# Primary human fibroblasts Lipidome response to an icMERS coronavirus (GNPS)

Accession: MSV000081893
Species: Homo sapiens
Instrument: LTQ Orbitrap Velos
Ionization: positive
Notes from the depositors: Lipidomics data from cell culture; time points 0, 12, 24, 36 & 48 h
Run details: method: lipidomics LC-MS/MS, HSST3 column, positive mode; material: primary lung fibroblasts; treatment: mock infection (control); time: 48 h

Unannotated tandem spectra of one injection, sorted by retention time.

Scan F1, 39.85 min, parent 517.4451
strong (>30%): 405.368
medium (5-30%): 363.322 499.475 502.493
weak (<5%): 251.256 445.478 459.478 461.421 500.412

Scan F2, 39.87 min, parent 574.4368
strong (>30%): 461.513 487.331 555.565 556.517 557.531
medium (5-30%): 308.275 319.290 339.422 349.339 462.456 488.049 489.466 513.669 514.483 515.503 516.562 517.381 518.503 537.719 538.607 539.481 542.596

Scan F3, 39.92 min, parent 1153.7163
strong (>30%): 311.346 429.377 465.376 595.746 600.513 684.704 696.831 841.659 844.876 846.979 852.437 896.657 999.656 1035.731 1058.407 1077.490 1095.102 1117.701 1122.156 1124.010 1135.510 1136.864

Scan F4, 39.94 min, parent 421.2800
strong (>30%): 308.161 309.150 350.194 403.355
medium (5-30%): 136.008 154.969 277.188 321.206 322.192 351.297 361.276 363.298 385.379 402.388 404.382
weak (<5%): 251.188 267.289 275.169 276.181 365.366 375.363 389.431

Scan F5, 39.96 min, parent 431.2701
strong (>30%): 98.984 319.145 375.207
medium (5-30%): 263.083
weak (<5%): 118.122 208.952 210.950 311.294 314.341 361.025

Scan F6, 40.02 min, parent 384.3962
strong (>30%): 323.330
medium (5-30%): 366.371
weak (<5%): 90.055 312.324 338.347

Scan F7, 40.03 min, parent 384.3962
strong (>30%): 323.352 366.376 367.344
medium (5-30%): 342.410 356.384
weak (<5%): 90.110 270.334 324.259 338.394

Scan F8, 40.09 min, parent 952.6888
strong (>30%): 227.165 255.235
medium (5-30%): 227.832 935.783
weak (<5%): 487.371 515.452 934.788

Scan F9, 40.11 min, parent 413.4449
strong (>30%): 301.140
medium (5-30%): 111.044 171.005 189.015 245.153 294.314 298.309 310.310 353.358 366.371 394.374 395.332 395.402
weak (<5%): 95.086 109.101 123.117 129.054 175.111 189.128 203.142 217.121 324.335

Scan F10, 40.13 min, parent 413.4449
strong (>30%): 301.254 366.453 395.369
medium (5-30%): 203.193 245.166 255.275 269.202 273.230 283.104 287.235 313.196 325.292 352.422 353.422 357.358 367.410 371.405 377.399 378.333 381.449 394.762 396.432

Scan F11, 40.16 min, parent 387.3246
strong (>30%): 201.122
medium (5-30%): 173.081 219.063 243.150 369.309
weak (<5%): 217.139 331.216 370.315

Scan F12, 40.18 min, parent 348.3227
strong (>30%): 138.077 290.286 313.152 330.282 331.292
medium (5-30%): 123.042 124.091 165.150 169.040 189.222 210.014 211.265 214.947 221.274 230.292 236.259 288.278 291.090 294.298 302.333 306.280 329.297

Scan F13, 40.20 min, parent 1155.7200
strong (>30%): 371.249 602.355 655.403 713.935 743.772 753.384 775.283 803.789 848.587 966.815 1064.968 1095.511 1126.509 1137.661
medium (5-30%): 367.260 575.215 712.493 873.364 1006.475 1067.893 1071.181 1123.815

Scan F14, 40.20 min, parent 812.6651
strong (>30%): 120.966 184.073 207.997
medium (5-30%): 110.021 605.549
weak (<5%): 95.085 109.101 121.101 123.116 124.999 185.077 265.253 326.343 375.202

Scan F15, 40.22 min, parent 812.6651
strong (>30%): 326.358 487.364
medium (5-30%): 207.996 431.294 605.644 627.568 725.548
weak (<5%): 375.319 714.668 753.644 794.661

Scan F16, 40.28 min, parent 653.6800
strong (>30%): 255.231 283.262 621.508
medium (5-30%): 133.086 227.200 256.233
weak (<5%): 95.086 99.043 106.898 142.100 154.855 162.113 184.072 284.265 307.022 365.277 386.433 460.735 597.313

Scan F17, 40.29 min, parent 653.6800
strong (>30%): 326.336 327.322 328.340
medium (5-30%): 255.207 621.588 635.621
weak (<5%): 283.331 595.529 597.278 636.545

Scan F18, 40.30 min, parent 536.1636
strong (>30%): 149.044 281.050 299.061 415.035
medium (5-30%): 167.055 221.084 223.063 239.094 326.964 341.016 344.975 359.027
weak (<5%): 104.107 147.065 225.042 355.069 503.106

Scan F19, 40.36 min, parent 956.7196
strong (>30%): 227.161 255.215
medium (5-30%): 387.399 939.904
weak (<5%): 256.274 271.235 299.208 359.280 938.739

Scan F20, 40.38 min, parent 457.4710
strong (>30%): 401.211 439.389 440.447
medium (5-30%): 191.246 229.222 233.169 247.215 271.231 289.264 296.362 325.284 327.241 331.230 340.373 357.226 373.353 383.280 397.204 399.299 402.314 411.391 413.417

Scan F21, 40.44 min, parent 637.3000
strong (>30%): 458.252 459.255 581.241
medium (5-30%): 393.086 401.185 402.190 403.193 457.249 525.180 525.269 580.324
weak (<5%): 346.129 515.324 524.264

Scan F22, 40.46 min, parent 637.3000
strong (>30%): 581.371
medium (5-30%): 458.353 459.288 580.519 619.505
weak (<5%): 507.413 515.459 525.307 563.216 579.564 582.518

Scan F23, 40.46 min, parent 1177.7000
strong (>30%): 885.608 886.610
medium (5-30%): 884.606 1133.716 1177.706
weak (<5%): 723.555 724.556 1159.694

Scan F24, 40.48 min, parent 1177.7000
strong (>30%): 885.758 886.709
medium (5-30%): 884.749 1159.912
weak (<5%): 887.691 1133.841

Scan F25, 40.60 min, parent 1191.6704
strong (>30%): 261.027 279.038 542.299 884.604 900.578
medium (5-30%): 170.996 321.049 380.246 1147.688 1191.677
weak (<5%): 201.007 392.246 394.262 434.256 440.266 452.265 482.277 492.106 558.454 722.551 1173.663

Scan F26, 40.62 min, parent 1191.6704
strong (>30%): 884.766 900.715
medium (5-30%): 542.362 1173.792
weak (<5%): 780.596 882.786 901.707

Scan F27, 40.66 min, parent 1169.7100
strong (>30%): 767.253 857.737 1018.667 1081.782 1152.990
medium (5-30%): 285.338 323.170 533.083 621.536 755.429 814.519 829.755 838.631 871.627 897.962 929.682 976.500 986.359 1077.935 1087.293 1137.681 1151.603

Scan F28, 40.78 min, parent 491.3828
strong (>30%): 473.485
medium (5-30%): 252.297 378.358 417.438 431.390 433.519 435.299 445.519 455.467 463.569 474.486 482.886
weak (<5%): 123.090 151.184 239.093 253.320 293.295 349.374 379.360 389.389 447.472 459.501

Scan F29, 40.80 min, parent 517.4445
strong (>30%): 405.391
medium (5-30%): 363.355 502.496
weak (<5%): 251.200 445.494

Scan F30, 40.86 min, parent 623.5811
strong (>30%): 286.175 337.242 339.260 547.575
medium (5-30%): 563.490 567.425 605.526 606.612
weak (<5%): 203.148 228.210 267.188 269.226 338.167 341.291 511.400 525.372 549.476 565.633 588.497 591.561 614.831

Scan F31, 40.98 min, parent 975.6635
strong (>30%): 677.572 890.558 901.751 913.053 957.818 958.978
medium (5-30%): 281.287 293.069 573.873 624.595 691.619 731.889 741.746 793.732 805.651 834.792 839.557 858.287 891.360 915.944 956.943 967.214

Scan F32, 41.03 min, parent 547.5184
strong (>30%): 210.126 227.169 530.546
medium (5-30%): 341.281 529.501
weak (<5%): 209.236 210.846 512.528 513.558

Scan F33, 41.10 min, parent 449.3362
strong (>30%): 431.436
medium (5-30%): 123.137 151.152 391.356 393.238 403.405 413.459 417.422 432.343 433.212
weak (<5%): 109.124 137.103 179.138 195.185 205.242 291.213 309.350 323.334 333.415 347.396 361.229 405.481

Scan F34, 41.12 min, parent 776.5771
strong (>30%): 184.023 758.637
medium (5-30%): 591.586
weak (<5%): 759.643

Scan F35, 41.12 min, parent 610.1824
strong (>30%): 149.045 221.084 239.094 285.009 299.061 355.069
medium (5-30%): 167.055 225.042 266.998 281.050 344.976 400.984 415.036 418.994
weak (<5%): 147.065 268.978 326.965 339.038 359.028 371.045

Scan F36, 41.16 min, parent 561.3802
strong (>30%): 542.616 543.542
medium (5-30%): 251.298 337.340 419.482 447.126 448.408 449.422 487.584 501.467 502.733 503.597 505.481 515.624 517.375 525.522 526.457 529.456 544.457
weak (<5%): 135.156 473.564 519.377

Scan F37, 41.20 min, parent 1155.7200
strong (>30%): 551.463 732.544 782.636 787.326 813.708 917.858 1057.536 1065.864 1126.002 1137.958 1138.655
medium (5-30%): 577.557 783.615 833.437 847.564 866.697 929.062 952.549 990.785 1068.947 1080.028 1124.032

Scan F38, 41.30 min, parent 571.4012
strong (>30%): 368.439 369.398 370.389 553.518 554.435
medium (5-30%): 311.330 328.378 371.224 372.310 398.740 436.912 440.717 441.508 454.523 511.390 513.531 514.504 515.413 525.560 539.320 552.599 563.079

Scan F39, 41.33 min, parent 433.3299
strong (>30%): 85.090 127.114 141.103 275.121 289.192 293.180 307.223 415.376
medium (5-30%): 99.114 149.032 321.104 323.016 335.306 375.384 416.353
weak (<5%): 167.097 209.055 318.988 349.412 377.452 387.444 397.318

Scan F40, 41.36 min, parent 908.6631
strong (>30%): 227.189 255.218
medium (5-30%): 255.827 891.721
weak (<5%): 487.361 515.421 890.719

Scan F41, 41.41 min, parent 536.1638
strong (>30%): 149.045 281.050 299.061 415.036
medium (5-30%): 104.107 167.055 184.073 221.084 223.063 239.094 326.965 341.017 344.976 359.028
weak (<5%): 147.065 225.042 355.069 503.106

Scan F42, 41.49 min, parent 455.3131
strong (>30%): 315.185 413.430 422.480 436.485 437.417
medium (5-30%): 155.165 175.042 183.211 245.211 267.317 297.370 325.284 329.352 367.417 383.368 385.455 395.405 397.380 399.450 423.477 427.391 438.345

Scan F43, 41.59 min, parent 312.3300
strong (>30%): 294.243
medium (5-30%): 81.072 139.082 165.179 177.112 183.070 201.187 202.225 211.181 212.186 228.276 240.192 242.181 253.214 254.271 266.294 267.209 275.860 277.212 280.138 293.274 295.252

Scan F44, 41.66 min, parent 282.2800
strong (>30%): 247.185 264.275 265.220
medium (5-30%): 83.090 97.072 111.130 121.085 123.102 125.095 135.095 254.292
weak (<5%): 81.102 149.168 150.922 156.143 163.078 165.130 170.094 212.240 222.154 247.967 253.212

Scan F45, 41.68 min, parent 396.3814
strong (>30%): 268.303 378.421
medium (5-30%): 111.077 129.037 284.354 338.382 379.360
weak (<5%): 298.367 322.372 336.322 354.423 360.381 364.353

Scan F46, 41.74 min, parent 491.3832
strong (>30%): 473.431
medium (5-30%): 417.415 431.357 433.415 434.413 435.329 455.446 459.283 474.484
weak (<5%): 109.148 123.108 389.385 403.333 407.395 415.399 445.533 446.665 449.411 456.390 461.322 463.558 483.056

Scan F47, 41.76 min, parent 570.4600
strong (>30%): 123.116 368.351 369.354 370.358 570.461
medium (5-30%): 124.120 312.297 329.323
weak (<5%): 241.143 311.294 313.299 328.320 330.327 395.370 396.373

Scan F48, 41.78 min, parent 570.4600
strong (>30%): 368.436 369.411
medium (5-30%): 370.384
weak (<5%): 123.137 311.362 312.348 328.380 329.384 395.434 451.501

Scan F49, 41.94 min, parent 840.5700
strong (>30%): 655.622 822.722
medium (5-30%): 392.443 437.247 509.288 510.320 657.691 742.652 753.637 755.666 780.715 781.595 782.697 804.723 806.801 823.551
weak (<5%): 184.037 438.310 699.684 739.777 763.813 806.161

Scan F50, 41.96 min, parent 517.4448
strong (>30%): 405.395
medium (5-30%): 363.319 499.491 502.491
weak (<5%): 251.209 445.540 459.546 461.499 500.455

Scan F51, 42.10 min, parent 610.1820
strong (>30%): 355.069
medium (5-30%): 149.044 221.084 239.094 255.231 281.050 285.009 299.061 400.983 415.035 418.994
weak (<5%): 167.055 225.043 227.200 266.998 283.262 344.975 489.054

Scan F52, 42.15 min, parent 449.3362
strong (>30%): 431.395
medium (5-30%): 109.095 123.107 137.035 151.115 165.164 193.152 389.385 391.416 393.138 413.410 417.463 432.047
weak (<5%): 179.090 233.291 293.292 309.267 335.213 351.292 375.412 421.475 433.077

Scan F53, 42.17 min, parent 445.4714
strong (>30%): 132.128 314.384
medium (5-30%): 427.417 429.165
weak (<5%): 289.293 307.186 315.207 389.352 428.364

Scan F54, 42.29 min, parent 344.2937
strong (>30%): 254.319 326.292 327.228
medium (5-30%): 309.321
weak (<5%): 153.100 162.031 214.263 218.252 237.192 258.326 259.169 269.243 280.233 281.251 286.248 291.222 300.295 301.230 308.287 322.369 328.202

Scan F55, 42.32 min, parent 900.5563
strong (>30%): 184.073
medium (5-30%): 98.019 109.912 132.099 133.085 199.865 229.285 272.308 281.247 309.275 349.677 432.233 574.799 727.556 746.567 787.515

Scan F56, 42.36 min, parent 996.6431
strong (>30%): 978.821 979.929
medium (5-30%): 255.223 309.267 571.550 593.150 596.755 622.100 638.460 692.501 733.006 809.589 835.255 866.775 869.948 884.104 913.609 920.581 960.917 962.173 980.872 984.843

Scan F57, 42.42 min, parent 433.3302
strong (>30%): 85.109 127.084 141.096 275.127 289.119
medium (5-30%): 99.112 149.022 195.022 293.158 307.191 315.348 320.976 322.984 415.376 416.293
weak (<5%): 177.181 273.909 306.244 335.351 349.423 375.429 377.447

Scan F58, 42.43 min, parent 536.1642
strong (>30%): 149.045 281.051 299.061 415.036
medium (5-30%): 104.107 167.055 221.084 223.063 239.094 341.017 344.976 359.028
weak (<5%): 147.065 184.073 225.043 326.965 355.070 503.107

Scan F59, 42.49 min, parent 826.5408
strong (>30%): 183.985 641.592 767.626 792.719 808.650
medium (5-30%): 497.385 506.546 627.756 643.564 685.653 708.617 714.763 725.586 739.579 741.645 766.666 768.707 770.473 783.602 794.734 809.758 817.539

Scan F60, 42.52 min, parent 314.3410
strong (>30%): 296.343
weak (<5%): 297.312
